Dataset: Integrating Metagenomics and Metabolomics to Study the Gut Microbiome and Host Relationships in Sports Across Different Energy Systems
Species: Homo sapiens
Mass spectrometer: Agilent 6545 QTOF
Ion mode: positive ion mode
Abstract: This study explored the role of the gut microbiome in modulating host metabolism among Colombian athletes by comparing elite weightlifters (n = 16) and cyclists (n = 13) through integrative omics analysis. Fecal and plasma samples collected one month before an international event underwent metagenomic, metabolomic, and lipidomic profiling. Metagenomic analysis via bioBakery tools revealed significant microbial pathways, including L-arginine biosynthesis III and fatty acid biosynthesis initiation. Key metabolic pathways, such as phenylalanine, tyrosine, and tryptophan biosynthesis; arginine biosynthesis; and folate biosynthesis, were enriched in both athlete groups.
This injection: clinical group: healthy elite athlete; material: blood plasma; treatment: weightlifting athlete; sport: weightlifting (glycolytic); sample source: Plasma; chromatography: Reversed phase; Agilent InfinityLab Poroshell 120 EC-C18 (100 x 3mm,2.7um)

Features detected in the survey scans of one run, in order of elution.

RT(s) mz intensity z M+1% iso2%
1087 879.478 1.2e3 - - -
1088 864.492 4.0e3 1 79 -
1088 68.982 2.1e3 - - -
1088 661.529 2.0e3 - - -
1088 873.509 1.3e3 - - -
1088 764.520 1.2e3 - - -
1089 504.346 2.5e3 - - -
1089 77.039 2.1e3 - - -
1089 852.478 1.8e3 - - -
1089 135.117 1.8e3 - - -
1089 857.497 1.5e3 - - -
1090 840.486 2.4e3 - - -
1090 406.330 1.7e3 - - -
1090 114.956 1.7e3 - - -
1090 852.555 1.5e3 - - -
1090 123.117 1.5e3 - - -
1091 571.430 5.2e3 2 57 -
1091 876.464 1.6e3 - - -
1091 75.936 1.5e3 - - -
1091 520.435 1.2e3 - - -
1092 105.070 1.6e3 - - -
1092 57.070 1.5e3 - - -
1092 67.998 1.5e3 - - -
1092 575.467 1.4e3 - - -
1093 619.492 6.9e3 1 46 -
1093 224.128 3.8e3 - - -
1093 284.295 2.8e3 - - -
1093 410.762 2.1e3 2 50 -
1093 137.964 2.0e3 - - -
1093 595.494 1.8e3 - - -
1093 878.480 1.6e3 - - -
1093 635.462 1.5e3 - - -
1093 108.943 1.3e3 - - -
1093 875.470 1.3e3 - - -
1093 562.916 1.2e3 - - -
1094 76.943 2.1e3 - - -
1094 319.195 1.9e3 - - -
1094 263.238 1.7e3 - - -
1094 299.258 1.5e3 - - -
1094 572.435 1.4e3 - - -
